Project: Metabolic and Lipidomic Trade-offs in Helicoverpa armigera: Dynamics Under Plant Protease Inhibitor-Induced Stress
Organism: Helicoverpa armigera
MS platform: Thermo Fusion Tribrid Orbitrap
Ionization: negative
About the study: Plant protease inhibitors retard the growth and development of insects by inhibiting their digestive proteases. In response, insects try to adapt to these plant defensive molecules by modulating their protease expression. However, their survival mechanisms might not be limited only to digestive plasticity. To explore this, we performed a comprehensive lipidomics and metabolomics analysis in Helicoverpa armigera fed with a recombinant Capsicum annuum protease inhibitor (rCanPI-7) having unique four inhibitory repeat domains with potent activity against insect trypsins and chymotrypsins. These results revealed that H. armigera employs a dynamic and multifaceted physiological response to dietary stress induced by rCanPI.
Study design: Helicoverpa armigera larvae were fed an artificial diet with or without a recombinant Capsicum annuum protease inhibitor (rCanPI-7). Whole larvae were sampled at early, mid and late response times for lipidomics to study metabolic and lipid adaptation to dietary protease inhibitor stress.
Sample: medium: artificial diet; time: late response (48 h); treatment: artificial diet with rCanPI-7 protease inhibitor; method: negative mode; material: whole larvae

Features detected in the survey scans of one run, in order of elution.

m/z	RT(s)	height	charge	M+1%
802.465	552	3.8e4	1	57
791.530	552	3.6e4	1	49
521.914	552	3.0e4	-	-
938.439	552	2.3e4	1	49
607.392	552	1.8e4	-	-
432.361	552	1.7e4	-	-
850.819	552	1.6e4	-	-
1006.427	552	1.4e4	-	-
651.437	552	1.2e4	-	-
594.843	552	1.1e4	-	-
673.876	552	1.0e4	-	-
306.919	554	7.2e4	-	-
635.501	554	4.8e4	-	-
855.503	554	4.7e4	-	-
647.501	554	4.1e4	1	43
617.421	554	4.0e4	1	39
376.904	554	2.6e4	-	-
500.853	554	2.2e4	-	-
550.448	554	1.9e4	-	-
401.926	554	1.8e4	-	-
643.437	554	1.5e4	-	-
434.862	554	1.2e4	-	-
667.480	554	1.1e4	-	-
731.398	554	9.4e3	-	-
724.873	555	5.8e4	1	16
646.857	555	5.5e4	-	-
587.469	555	4.9e4	1	44
757.523	555	4.9e4	-	-
890.517	555	4.8e4	1	44
958.504	555	2.7e4	1	53
870.452	555	2.4e4	1	49
308.916	555	2.3e4	-	-
469.913	555	2.2e4	-	-
432.865	555	2.0e4	-	-
1026.492	555	1.7e4	1	57
1094.479	555	1.5e4	1	62
716.841	555	1.3e4	-	-
866.482	555	1.1e4	-	-
662.830	555	9.9e3	-	-
928.836	555	9.8e3	-	-
855.401	555	9.5e3	-	-
640.840	555	9.5e3	-	-
578.869	557	9.4e4	1	9
569.352	557	6.2e4	1	31
681.544	557	4.0e4	1	50
444.891	557	3.6e4	-	-
512.878	557	3.3e4	-	-
927.537	557	3.2e4	1	41
746.498	557	3.0e4	1	36
782.832	557	2.6e4	-	-
714.516	557	2.6e4	3	148
444.251	557	1.5e4	-	-
740.847	557	1.2e4	-	-
240.929	557	1.1e4	-	-
772.803	557	1.0e4	-	-
786.844	557	9.8e3	-	-
693.495	559	8.1e4	1	48
661.483	559	3.7e4	1	45
899.491	559	3.2e4	1	44
683.466	559	2.8e4	-	-
537.901	559	2.0e4	-	-
785.489	559	1.8e4	1	45
672.860	559	1.7e4	-	-
605.888	559	1.5e4	-	-
517.267	559	1.3e4	-	-
1035.466	559	1.2e4	-	-
1162.466	559	1.1e4	-	-
345.104	559	1.1e4	-	-
409.311	561	6.5e4	1	30
741.553	561	5.0e4	1	53
881.519	561	4.7e4	1	44
617.467	561	2.6e4	-	-
636.828	561	2.0e4	-	-
636.505	561	2.0e4	-	-
993.495	561	1.9e4	1	61
883.453	561	1.8e4	-	-
967.479	561	1.7e4	1	51
718.856	561	1.6e4	-	-
570.837	561	1.6e4	-	-
704.816	561	1.4e4	-	-
524.431	561	1.4e4	-	-
577.424	561	1.2e4	-	-
458.868	561	1.1e4	-	-
374.907	563	8.1e4	-	-
697.454	563	2.1e4	-	-
571.437	563	2.1e4	-	-
568.841	563	2.0e4	-	-
912.559	563	2.0e4	1	57
980.546	563	1.6e4	1	51
1061.482	563	1.5e4	1	69
638.825	563	1.5e4	-	-
657.889	563	1.4e4	-	-
809.540	563	1.2e4	-	-
1129.470	563	1.1e4	-	-
833.430	563	9.9e3	-	-
386.940	563	9.3e3	-	-
510.882	564	1.0e5	1	9
687.498	564	1.0e5	1	63
659.466	564	4.2e4	1	39
811.505	564	3.8e4	1	76
